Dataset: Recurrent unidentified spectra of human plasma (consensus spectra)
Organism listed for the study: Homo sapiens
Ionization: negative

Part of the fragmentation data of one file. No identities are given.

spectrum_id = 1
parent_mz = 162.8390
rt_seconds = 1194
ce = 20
107.050:1
118.992:1
125.873:1
162.839:100

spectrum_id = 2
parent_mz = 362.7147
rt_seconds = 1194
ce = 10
126.904:1
174.956:1
187.006:4
188.010:1
189.002:3
294.885:1
344.864:1
362.714:100

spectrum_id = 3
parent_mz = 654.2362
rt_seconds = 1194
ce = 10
187.007:100
188.010:5
654.234:9

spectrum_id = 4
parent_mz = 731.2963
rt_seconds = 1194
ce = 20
187.007:100
188.011:5

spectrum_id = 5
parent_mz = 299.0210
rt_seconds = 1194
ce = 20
187.007:100
188.010:6
271.065:16

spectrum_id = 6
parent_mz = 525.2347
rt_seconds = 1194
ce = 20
187.006:4
397.002:1
474.187:1
525.233:100

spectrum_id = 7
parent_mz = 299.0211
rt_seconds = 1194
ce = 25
107.050:9
187.007:100
188.010:5
271.065:33

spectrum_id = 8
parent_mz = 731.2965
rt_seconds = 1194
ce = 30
187.007:100
188.010:5

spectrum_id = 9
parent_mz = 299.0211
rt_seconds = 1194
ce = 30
79.957:4
107.050:22
187.007:100
188.010:5
271.065:43
272.068:5

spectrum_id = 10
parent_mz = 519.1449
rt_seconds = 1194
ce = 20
187.007:100
188.010:6

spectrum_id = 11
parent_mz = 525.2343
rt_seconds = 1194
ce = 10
187.006:1
525.233:100

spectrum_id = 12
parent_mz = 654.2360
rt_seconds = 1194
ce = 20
187.007:100
188.010:4

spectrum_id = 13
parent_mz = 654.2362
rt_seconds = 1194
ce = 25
187.007:100
188.010:4

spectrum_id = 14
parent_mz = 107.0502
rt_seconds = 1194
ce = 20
107.050:100

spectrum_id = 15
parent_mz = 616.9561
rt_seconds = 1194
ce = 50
79.958:5
107.051:30
187.007:65
269.027:7
348.984:5
377.085:100
378.088:12

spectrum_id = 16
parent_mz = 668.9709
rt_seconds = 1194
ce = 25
187.007:100
188.011:6
379.017:73
380.020:6
397.003:11
412.968:17
458.974:43
521.025:12

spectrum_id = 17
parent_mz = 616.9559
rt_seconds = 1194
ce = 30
187.008:41
348.984:13
377.085:100
378.088:12
457.041:12

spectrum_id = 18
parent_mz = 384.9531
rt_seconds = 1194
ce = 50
79.957:24
80.965:6
107.050:85
108.053:5
146.961:15
187.007:100
188.010:6
209.013:17
237.008:5

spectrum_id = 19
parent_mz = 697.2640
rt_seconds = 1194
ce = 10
187.007:2
697.263:100

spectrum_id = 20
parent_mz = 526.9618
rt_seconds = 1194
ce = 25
187.007:100
188.010:6
237.008:5
316.965:35
367.129:6
379.017:34
380.020:5
412.968:7
458.973:21

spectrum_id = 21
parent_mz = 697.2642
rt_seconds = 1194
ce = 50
88.042:17
96.010:31
114.021:13
124.041:9
127.052:42
128.036:24
137.073:38
141.068:6
145.063:8
154.100:7
166.063:10
167.047:28
184.074:28
186.057:7
211.037:6
265.131:100
266.135:11
274.121:7
283.142:40
313.132:10
331.142:17
607.251:7

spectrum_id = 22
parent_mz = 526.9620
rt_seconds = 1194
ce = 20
187.007:100
188.010:5
254.994:10
316.965:99
317.968:8
367.129:12
379.017:23
397.003:11
412.967:7
458.973:81
459.977:12
460.036:4

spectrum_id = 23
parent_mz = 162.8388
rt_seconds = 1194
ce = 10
118.992:1
125.873:1
162.839:100

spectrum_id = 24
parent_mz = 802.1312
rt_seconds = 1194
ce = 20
187.008:100
188.011:4
266.964:7
375.022:5

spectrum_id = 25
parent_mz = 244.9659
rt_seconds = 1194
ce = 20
96.960:6
187.007:100
188.010:6

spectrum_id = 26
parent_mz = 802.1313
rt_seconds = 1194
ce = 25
187.008:100
188.011:5

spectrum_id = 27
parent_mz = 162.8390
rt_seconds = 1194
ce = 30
73.029:1
74.033:1
107.050:3
118.992:1
125.873:2
135.045:1
162.839:100

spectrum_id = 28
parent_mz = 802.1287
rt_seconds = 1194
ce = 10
187.006:95
188.009:4
266.963:19
375.020:100
376.023:8
392.047:49
393.050:4
397.002:11

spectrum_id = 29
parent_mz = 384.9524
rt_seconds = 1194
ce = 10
174.955:7
187.006:20
305.003:5
316.964:100
317.967:8
384.952:17

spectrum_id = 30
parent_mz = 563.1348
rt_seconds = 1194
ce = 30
107.050:6
187.007:100
188.010:6

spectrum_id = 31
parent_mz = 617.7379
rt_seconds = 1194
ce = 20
187.006:99
188.009:6
283.140:19
348.983:7
380.157:18
397.003:10
397.183:28
457.040:41
458.044:12
479.194:6
536.997:19
538.001:7
538.063:5
608.731:28
609.231:20
609.733:7
617.736:100

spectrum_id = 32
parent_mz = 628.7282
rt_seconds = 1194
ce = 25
187.008:16
265.131:10
283.141:99
284.145:12
380.158:13
397.184:100
398.188:16
494.200:6
501.175:13
609.227:5
619.721:20
620.223:17
620.725:7
628.726:34

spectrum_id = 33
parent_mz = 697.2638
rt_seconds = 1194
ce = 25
265.131:8
283.142:100
284.145:11
380.158:60
381.163:8
398.168:5
488.670:7
489.171:4
688.257:10
688.759:8
697.263:7

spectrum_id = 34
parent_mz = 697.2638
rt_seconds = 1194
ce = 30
96.010:7
167.047:4
265.131:21
283.142:100
284.145:10
380.158:22
473.665:4
488.670:5

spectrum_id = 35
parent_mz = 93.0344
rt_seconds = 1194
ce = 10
92.026:28
93.034:100

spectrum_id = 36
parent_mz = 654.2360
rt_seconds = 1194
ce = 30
187.008:100
188.011:5

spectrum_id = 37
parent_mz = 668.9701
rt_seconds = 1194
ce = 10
187.006:42
188.010:4
397.002:18
458.973:100
459.976:9
600.981:12
668.969:28

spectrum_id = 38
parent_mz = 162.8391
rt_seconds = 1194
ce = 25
73.029:1
74.033:1
107.050:2
118.992:1
125.873:2
135.045:1
160.842:1
162.839:100

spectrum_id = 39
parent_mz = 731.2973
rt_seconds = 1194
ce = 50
79.958:14
80.966:5
107.051:47
187.008:100
188.011:5
333.012:5
361.113:5

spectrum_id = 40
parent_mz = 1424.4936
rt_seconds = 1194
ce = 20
187.007:100

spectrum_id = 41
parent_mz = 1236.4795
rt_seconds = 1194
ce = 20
167.046:9
283.141:16
397.184:53
479.193:59
480.197:7
494.200:22
497.204:11
512.210:9
608.235:58
609.227:100
610.230:14
626.246:21
706.236:24
723.262:64
724.266:13
740.289:87
741.292:19
820.278:99
821.281:22
837.305:14
838.290:23
855.315:21

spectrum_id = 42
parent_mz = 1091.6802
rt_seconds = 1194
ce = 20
187.005:100

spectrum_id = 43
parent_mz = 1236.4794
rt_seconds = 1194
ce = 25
128.035:21
167.046:12
181.062:10
185.057:11
211.036:9
225.052:9
283.141:46
397.184:68
479.193:100
480.197:14
494.200:16
497.204:11
512.211:8
590.225:10
608.236:47
609.229:26
626.247:13
706.236:19
723.263:49
724.265:10
740.289:15
820.278:20

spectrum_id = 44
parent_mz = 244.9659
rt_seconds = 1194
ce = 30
79.957:11
80.965:5
96.960:17
107.050:25
187.007:100
188.010:6

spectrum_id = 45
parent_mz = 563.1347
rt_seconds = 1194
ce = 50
79.957:15
80.965:6
107.050:59
152.995:4
187.007:100
188.010:5

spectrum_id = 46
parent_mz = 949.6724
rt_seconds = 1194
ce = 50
79.956:9
81.034:13
83.049:74
107.049:31
187.006:84
188.010:5
189.002:4
207.150:12
224.176:30
225.160:100
226.164:6
242.187:11
243.171:8
309.218:7
324.265:9
333.229:11
341.291:16
367.271:8
433.318:10
450.345:13
451.328:27
452.332:4

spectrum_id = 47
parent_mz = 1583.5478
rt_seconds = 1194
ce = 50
79.957:28
88.040:25
96.009:12
107.050:100
124.040:18
127.051:77
128.035:44
137.072:28
145.062:19
146.061:23
166.062:46
167.046:33
184.073:69
185.072:22
186.056:25
187.007:78
231.114:21
265.130:52
274.120:13
283.141:13
313.130:34
331.141:24

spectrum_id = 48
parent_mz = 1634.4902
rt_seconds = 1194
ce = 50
79.957:14
107.050:46
127.051:5
128.035:4
187.007:100

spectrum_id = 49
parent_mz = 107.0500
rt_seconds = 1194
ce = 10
107.050:100

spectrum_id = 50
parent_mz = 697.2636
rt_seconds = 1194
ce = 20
187.008:7
283.141:68
284.125:4
284.145:8
380.158:87
381.139:4
381.164:11
398.168:5
488.671:4
679.250:11
679.752:7
688.257:52
688.758:38
689.259:13
697.263:100

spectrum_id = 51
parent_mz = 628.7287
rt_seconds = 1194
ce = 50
96.010:12
113.036:10
127.052:31
128.036:9
137.073:32
154.099:7
166.063:12
167.047:18
184.074:21
187.008:10
203.044:7
206.055:17
247.035:8
250.124:7
265.131:100
266.135:10
278.077:7
283.142:40
335.098:11
444.154:7
501.176:23
502.179:8

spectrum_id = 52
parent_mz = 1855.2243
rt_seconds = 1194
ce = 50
96.009:14
124.040:15
127.051:92
128.035:100
137.072:27
164.072:39
166.062:38
167.046:35
181.062:20
184.073:70
185.057:32
186.056:22
225.051:13
238.083:44
256.094:20
265.130:73
275.103:13
283.141:63
311.140:14
332.125:15
479.193:61
480.197:17

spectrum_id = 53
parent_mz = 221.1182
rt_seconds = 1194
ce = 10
177.128:14
221.118:100

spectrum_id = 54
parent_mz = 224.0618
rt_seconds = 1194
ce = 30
96.960:100
126.905:6
224.061:21

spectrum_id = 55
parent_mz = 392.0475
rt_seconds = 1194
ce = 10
187.006:100
188.010:5

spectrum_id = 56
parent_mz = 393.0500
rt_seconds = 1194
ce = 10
187.006:51
188.010:8
189.002:5
217.017:29
313.093:3
375.134:2
393.049:100

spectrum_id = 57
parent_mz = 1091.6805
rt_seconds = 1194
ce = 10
187.005:100

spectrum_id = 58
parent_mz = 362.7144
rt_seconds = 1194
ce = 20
65.002:1
126.904:5
152.978:1
158.938:1
174.955:1
187.007:15
188.010:7
189.002:13
190.005:1
202.928:1
235.897:2
254.942:1
281.034:1
282.037:2
283.028:1
283.082:3
300.874:1
362.714:100

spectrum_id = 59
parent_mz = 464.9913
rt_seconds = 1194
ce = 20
187.006:100
188.010:6
305.003:10
384.960:6
397.003:62
398.005:9

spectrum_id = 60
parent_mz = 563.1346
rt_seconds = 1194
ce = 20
187.007:100
188.010:5
